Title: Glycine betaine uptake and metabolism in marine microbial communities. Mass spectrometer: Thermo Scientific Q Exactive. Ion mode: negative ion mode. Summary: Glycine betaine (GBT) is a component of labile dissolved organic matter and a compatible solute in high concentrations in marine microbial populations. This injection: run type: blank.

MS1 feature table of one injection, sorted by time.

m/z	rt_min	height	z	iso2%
63.9995	5.27	1.6e5	-	-
61.0359	5.29	3.4e5	-	-
294.9039	5.29	1.3e5	-	-
117.9276	5.30	1.7e5	-	-
103.9979	5.30	1.4e5	-	-
228.0396	5.32	2.0e5	-	-
178.0806	5.34	2.4e5	-	-
60.9744	5.34	1.7e5	-	-
194.9054	5.34	1.5e5	-	-
61.0100	5.34	1.3e5	-	-
60.9785	5.37	2.3e5	-	-
336.3275	5.37	1.2e5	-	-
61.0167	5.38	5.4e5	-	-
61.9911	5.38	1.3e5	-	-
129.0912	5.38	1.2e5	-	-
61.9983	5.40	1.9e5	-	-
166.9567	5.41	1.1e5	-	-
112.9981	5.43	1.6e5	-	-
199.0366	5.47	1.7e5	-	-
163.0617	5.47	1.5e5	-	-
325.1849	5.47	1.4e5	-	-
91.0290	5.49	5.6e5	-	-
145.0511	5.49	4.1e5	-	-
120.0557	5.49	3.8e5	-	-
92.0243	5.49	3.0e5	-	-
171.0667	5.49	2.9e5	-	-
121.0509	5.49	2.8e5	-	-
105.0447	5.49	2.7e5	-	-
118.0400	5.49	2.5e5	-	-
133.0510	5.49	1.9e5	-	-
111.0553	5.49	1.4e5	-	-
114.0186	5.49	1.2e5	-	-
137.0362	5.49	1.1e5	-	-
137.0437	5.50	3.0e5	-	-
76.9688	5.50	2.3e5	-	-
228.0414	5.50	2.0e5	-	-
88.0028	5.53	1.1e5	-	-
61.0271	5.55	3.3e5	-	-
239.1401	5.58	1.5e5	-	-
112.9981	5.60	8.9e4	-	-
92.0494	5.61	1.1e5	-	-
105.9348	5.61	1.1e5	-	-
60.9735	5.63	1.8e5	-	-
336.3276	5.63	1.4e5	-	-
136.0506	5.64	2.2e5	-	-
121.0509	5.64	1.7e5	-	-
90.9702	5.64	1.5e5	-	-
61.9981	5.67	2.0e5	-	-
140.9646	5.71	1.2e5	-	-
114.9351	5.72	5.1e5	-	-
140.9854	5.72	1.0e5	-	-
61.0044	5.74	2.5e5	-	-
166.9567	5.74	1.3e5	-	-
61.0271	5.77	3.5e5	-	-
105.0447	5.77	2.3e5	-	-
60.9573	5.77	2.3e5	-	-
87.0076	5.77	9.8e4	-	-
61.9910	5.80	1.2e5	-	-
95.9790	5.83	1.2e5	-	-
112.9981	5.83	1.0e5	-	-
145.0511	5.87	5.0e5	-	-
81.0446	5.87	3.8e5	-	-
123.0554	5.87	3.3e5	-	-
121.0509	5.87	2.5e5	-	-
164.0345	5.87	2.0e5	-	-
114.0186	5.87	1.9e5	-	-
88.0028	5.87	1.1e5	-	-
171.0669	5.88	3.7e5	-	-
130.0401	5.88	3.6e5	-	-
134.0350	5.88	2.4e5	-	-
61.0044	5.90	3.8e5	-	-
61.0069	5.90	1.8e5	-	-
63.9995	5.90	1.5e5	-	-
61.0101	5.91	1.5e5	-	-
135.0654	5.93	3.6e5	-	-
114.9351	5.94	5.6e5	-	-
60.9781	5.94	2.8e5	-	-
103.9978	5.94	1.2e5	-	-
105.9348	5.94	1.2e5	-	-
157.0510	5.97	1.7e5	-	-
194.9054	5.97	1.4e5	-	-
117.9276	6.01	2.1e5	-	-
138.0664	6.01	1.3e5	-	-
228.9317	6.02	3.2e5	-	-
560.8764	6.04	1.5e5	-	-
114.9352	6.05	6.0e5	-	-
84.0079	6.05	2.8e5	-	-
105.9348	6.07	1.2e5	-	-
334.8970	6.08	1.3e5	-	-
61.0084	6.12	1.5e5	-	-
294.9038	6.13	2.0e5	-	-
227.2015	6.13	1.5e5	-	-
61.0167	6.15	4.7e5	-	-
228.0357	6.16	2.2e5	-	-
61.9990	6.16	1.2e5	-	-
89.0232	6.18	4.6e5	-	-
60.9667	6.19	4.8e5	-	-
311.1691	6.19	1.9e5	-	-
281.2488	6.19	1.1e5	-	-
92.0242	6.21	5.6e5	-	-
82.0286	6.21	4.4e5	-	-
148.0508	6.21	4.3e5	-	-
111.0553	6.21	3.5e5	-	-
99.0189	6.21	3.0e5	-	-
107.0240	6.21	2.5e5	-	-
114.0186	6.21	1.4e5	-	-
103.9979	6.21	1.2e5	-	-
146.0239	6.21	1.1e5	-	-
141.0005	6.21	9.7e4	-	-
325.1849	6.23	1.3e5	-	-
112.9982	6.24	1.1e5	-	-
193.0502	6.26	2.1e5	-	-
60.9668	6.27	4.1e5	-	-
100.9845	6.30	2.9e5	-	-
154.0866	6.30	1.7e5	-	-
92.0494	6.30	1.5e5	-	-
61.0360	6.32	2.4e5	-	-
95.9790	6.32	1.3e5	-	-
171.0669	6.34	6.1e5	-	-
145.0511	6.34	6.0e5	-	-
121.0509	6.34	5.6e5	-	-
105.0447	6.34	5.3e5	-	-
118.0401	6.34	5.3e5	-	-
163.0616	6.34	4.3e5	-	-
134.0351	6.34	4.2e5	-	-
138.0188	6.34	1.5e5	-	-
115.0390	6.34	1.1e5	-	-
61.0033	6.35	2.1e5	-	-
334.8968	6.37	1.7e5	-	-
112.9982	6.41	1.0e5	-	-
61.9911	6.43	1.3e5	-	-
132.0557	6.45	5.8e5	-	-
105.9348	6.45	9.4e4	-	-
61.0368	6.51	1.4e5	-	-
103.9978	6.51	8.5e4	-	-
117.0183	6.51	8.3e4	-	-
145.0510	6.52	4.9e5	-	-
154.0866	6.52	1.7e5	-	-
157.0511	6.52	1.6e5	-	-
129.0912	6.52	1.4e5	-	-
188.9388	6.54	3.0e5	-	-
61.0358	6.54	3.0e5	-	-
228.0318	6.56	2.0e5	-	-
294.9037	6.56	1.4e5	-	-
88.0028	6.56	1.2e5	-	-
336.3276	6.56	1.2e5	-	-
325.1848	6.56	1.1e5	-	-
82.0399	6.57	4.8e5	-	-
107.0433	6.57	1.5e5	-	-
95.0239	6.57	1.2e5	-	-
102.0549	6.57	9.6e4	-	-
107.0240	6.57	9.1e4	-	-
61.0270	6.60	3.2e5	-	-
146.9651	6.62	1.7e5	-	-
239.1401	6.62	1.5e5	-	-
114.9351	6.63	5.7e5	-	-
311.1690	6.63	1.3e5	-	-
80.9156	6.63	1.2e5	-	-
166.9567	6.65	1.4e5	-	-
92.0494	6.67	1.2e5	-	-
91.0290	6.68	3.5e5	-	-
92.0242	6.68	2.4e5	-	-
82.0286	6.68	2.3e5	-	-
63.9995	6.71	1.6e5	-	-
227.2015	6.71	1.3e5	-	-
141.0005	6.71	1.2e5	-	-
80.0106	6.73	1.9e5	-	-
237.1244	6.74	5.0e5	-	-
114.0186	6.74	1.4e5	-	-
61.0169	6.76	3.2e5	-	-
112.9981	6.76	1.2e5	-	-
325.1846	6.76	1.2e5	-	-
114.9351	6.78	5.3e5	-	-
60.9567	6.78	3.2e5	-	-
145.0510	6.79	5.4e5	-	-
133.0510	6.79	3.1e5	-	-
150.0664	6.79	2.5e5	-	-
136.0506	6.79	2.4e5	-	-
163.0616	6.79	2.3e5	-	-
61.9980	6.79	1.9e5	-	-
134.0350	6.79	1.9e5	-	-
146.0239	6.79	1.2e5	-	-
61.0270	6.81	3.5e5	-	-
61.0041	6.81	3.0e5	-	-
334.8968	6.81	1.0e5	-	-
91.0290	6.82	5.6e5	-	-
120.0556	6.82	3.8e5	-	-
105.0447	6.82	3.1e5	-	-
148.0508	6.82	3.1e5	-	-
157.0512	6.82	3.0e5	-	-
118.0400	6.82	3.0e5	-	-
311.1691	6.82	1.3e5	-	-
129.0911	6.85	9.9e4	-	-
154.0866	6.85	9.6e4	-	-
61.0167	6.87	2.7e5	-	-
184.0068	6.90	1.4e5	-	-
61.0049	6.93	4.1e5	-	-
68.0130	6.93	2.0e5	-	-
146.9651	6.93	1.6e5	-	-
60.9567	6.95	2.8e5	-	-
112.9981	6.96	1.1e5	-	-
144.0559	6.98	1.1e5	-	-
61.0098	7.04	1.3e5	-	-
61.9987	7.06	2.8e5	-	-
89.0232	7.06	9.8e4	-	-
138.0187	7.07	8.4e4	-	-
123.9010	7.09	1.9e5	-	-
102.0549	7.09	1.4e5	-	-
137.9396	7.09	1.3e5	-	-
146.0238	7.11	1.0e5	-	-
164.0345	7.12	2.2e5	-	-
111.0553	7.12	1.6e5	-	-
130.0400	7.12	1.4e5	-	-
294.9039	7.12	1.2e5	-	-
61.0270	7.14	2.9e5	-	-
246.9299	7.14	1.9e5	-	-
166.9567	7.14	1.1e5	-	-
114.9351	7.16	4.5e5	-	-
156.9423	7.16	1.4e5	-	-
65.0134	7.19	3.1e5	-	-
311.1692	7.20	1.4e5	-	-
312.9020	7.22	1.3e5	-	-
124.9903	7.25	1.2e5	-	-
107.0433	7.27	1.7e5	-	-
117.9276	7.27	1.3e5	-	-
130.0401	7.30	1.6e5	-	-
92.0242	7.30	1.6e5	-	-
162.9593	7.31	3.3e5	-	-
180.9575	7.33	2.4e5	-	-
131.0353	7.33	1.8e5	-	-
159.0667	7.33	1.2e5	-	-
60.9563	7.35	3.3e5	-	-
140.9646	7.36	2.1e5	-	-
61.0270	7.38	3.1e5	-	-
165.0186	7.38	3.1e5	-	-
63.9995	7.38	1.8e5	-	-
60.9567	7.39	3.0e5	-	-
137.9397	7.39	1.2e5	-	-
112.9981	7.39	9.7e4	-	-
165.8936	7.42	1.5e5	-	-
60.9666	7.45	4.6e5	-	-
81.0446	7.45	1.5e5	-	-
91.0290	7.48	4.9e5	-	-
145.0510	7.48	4.3e5	-	-
92.0242	7.48	3.4e5	-	-
123.0553	7.48	2.9e5	-	-
159.0668	7.48	2.4e5	-	-
150.0663	7.48	2.3e5	-	-
133.0509	7.48	2.1e5	-	-
286.7312	7.48	1.8e5	-	-
111.0552	7.48	1.6e5	-	-
61.0082	7.48	1.3e5	-	-
61.0040	7.53	2.7e5	-	-
169.8489	7.55	4.3e5	-	-
392.8198	7.55	3.0e5	-	-
61.0167	7.56	4.0e5	-	-
390.8216	7.56	2.4e5	-	-
60.9578	7.56	1.9e5	-	-
220.7666	7.56	1.4e5	-	-
218.8959	7.56	9.9e4	-	-
171.0668	7.58	3.4e5	-	-
221.8955	7.58	2.4e5	-	-
228.0285	7.58	2.3e5	-	-
87.0076	7.58	8.6e4	-	-
223.8935	7.59	1.7e5	-	-
370.6478	7.59	1.5e5	-	-
160.8422	7.61	4.9e5	-	-
366.6472	7.61	2.0e5	-	-
219.8975	7.61	1.5e5	-	-
268.7323	7.61	1.2e5	-	-
112.9981	7.63	1.4e5	-	-
178.8475	7.63	1.2e5	-	-
222.7646	7.64	2.8e5	-	-
284.7334	7.64	2.0e5	-	-
146.0239	7.64	1.3e5	-	-
296.6888	7.66	5.0e5	-	-
298.6865	7.66	5.0e5	-	-
249.9702	7.66	3.4e5	-	-
300.6838	7.66	2.2e5	-	-
176.8491	7.66	1.6e5	-	-
301.6739	7.66	1.4e5	-	-
88.0028	7.66	1.2e5	-	-
162.8402	7.67	2.8e5	-	-
158.8442	7.67	2.5e5	-	-
63.9995	7.69	1.6e5	-	-
61.9987	7.70	2.1e5	-	-
102.0549	7.70	1.1e5	-	-
61.0271	7.72	3.0e5	-	-
261.7415	7.73	1.4e5	-	-
114.9352	7.75	4.4e5	-	-
193.0501	7.75	1.1e5	-	-
61.0053	7.77	2.2e5	-	-
61.0268	7.78	2.8e5	-	-
122.0349	7.78	2.7e5	-	-
114.0186	7.78	1.6e5	-	-
60.9669	7.81	3.8e5	-	-
88.0028	7.81	1.2e5	-	-
301.8889	7.81	1.1e5	-	-
82.0399	7.83	4.6e5	-	-
92.0242	7.83	4.2e5	-	-
65.0134	7.83	4.2e5	-	-
96.9106	7.83	3.5e5	-	-
133.0510	7.83	2.8e5	-	-
110.0348	7.83	2.1e5	-	-
228.0246	7.83	2.0e5	-	-
138.0664	7.83	1.8e5	-	-
65.9972	7.83	1.4e5	-	-
105.0446	7.84	4.8e5	-	-
120.0556	7.84	4.7e5	-	-
134.0350	7.84	4.5e5	-	-
131.0353	7.84	4.0e5	-	-
130.0401	7.84	3.9e5	-	-
171.0669	7.84	3.9e5	-	-
121.0509	7.84	3.7e5	-	-
136.0506	7.84	3.6e5	-	-
157.0512	7.84	3.4e5	-	-
159.0670	7.84	3.4e5	-	-
118.0400	7.84	3.2e5	-	-
150.0664	7.84	3.1e5	-	-
148.0508	7.84	2.9e5	-	-
123.0554	7.84	2.8e5	-	-
224.7626	7.84	2.8e5	-	-
186.0781	7.84	2.5e5	-	-
147.0667	7.84	2.4e5	-	-
364.6486	7.84	1.7e5	-	-
144.0559	7.84	1.5e5	-	-
175.0620	7.84	1.3e5	-	-
167.8508	7.86	3.8e5	-	-
92.0494	7.86	1.6e5	-	-
367.6481	7.86	1.2e5	-	-
89.0233	7.86	1.1e5	-	-
388.6399	7.86	9.0e4	-	-
368.6477	7.87	2.0e5	-	-
95.9790	7.87	1.1e5	-	-
340.8477	7.89	1.4e5	-	-
141.0005	7.90	8.7e4	-	-
214.0805	7.92	2.2e5	-	-
286.7312	7.92	1.5e5	-	-
85.0283	7.92	1.4e5	-	-
299.6854	7.93	4.0e5	-	-
61.0091	7.93	1.5e5	-	-
60.9571	7.95	2.3e5	-	-
61.0270	7.96	3.1e5	-	-
303.8868	7.96	1.2e5	-	-
300.6839	7.96	9.6e4	-	-
301.8891	7.98	1.3e5	-	-
184.0853	7.98	1.3e5	-	-
308.6763	7.98	1.1e5	-	-
74.0235	7.98	1.1e5	-	-
138.0188	7.98	9.4e4	-	-
154.0867	7.98	8.0e4	-	-
122.0845	7.99	8.0e4	-	-
61.0045	8.01	2.0e5	-	-
112.9981	8.01	1.9e5	-	-
171.8470	8.01	1.8e5	-	-
63.9995	8.02	1.5e5	-	-
102.0549	8.02	1.1e5	-	-
61.0359	8.04	3.1e5	-	-
306.6783	8.04	2.0e5	-	-
94.9127	8.05	3.3e5	-	-
110.0349	8.05	2.9e5	-	-
81.0446	8.05	2.6e5	-	-
304.6806	8.05	2.5e5	-	-
111.0553	8.05	2.3e5	-	-
118.0400	8.05	2.2e5	-	-
128.0343	8.05	2.0e5	-	-
107.0240	8.05	1.9e5	-	-
307.6778	8.05	1.9e5	-	-
61.9911	8.12	1.3e5	-	-
96.0080	8.12	1.1e5	-	-
129.0912	8.12	8.9e4	-	-
92.0242	8.16	4.9e5	-	-
68.0130	8.16	3.9e5	-	-
148.0508	8.16	3.9e5	-	-
171.0670	8.16	3.1e5	-	-
99.0189	8.16	2.8e5	-	-
131.0354	8.16	2.8e5	-	-
122.0350	8.16	2.7e5	-	-
138.0663	8.16	1.7e5	-	-
175.0619	8.16	1.7e5	-	-
177.0776	8.16	1.5e5	-	-
302.6826	8.18	2.0e5	-	-
220.7666	8.18	1.3e5	-	-
80.0105	8.21	2.0e5	-	-
100.0393	8.21	1.0e5	-	-
131.0834	8.23	1.7e5	-	-
228.0230	8.24	2.2e5	-	-
103.9978	8.26	1.3e5	-	-
63.9995	8.29	1.6e5	-	-
74.9926	8.31	6.1e5	-	-
151.0618	8.31	1.6e5	-	-
89.0232	8.31	1.1e5	-	-
118.0400	8.32	2.3e5	-	-
61.0064	8.32	1.9e5	-	-
107.0240	8.32	1.5e5	-	-
242.8736	8.32	1.2e5	-	-
163.8957	8.34	1.4e5	-	-
141.0005	8.34	1.3e5	-	-
215.1286	8.35	1.0e5	-	-
122.9665	8.37	1.2e5	-	-
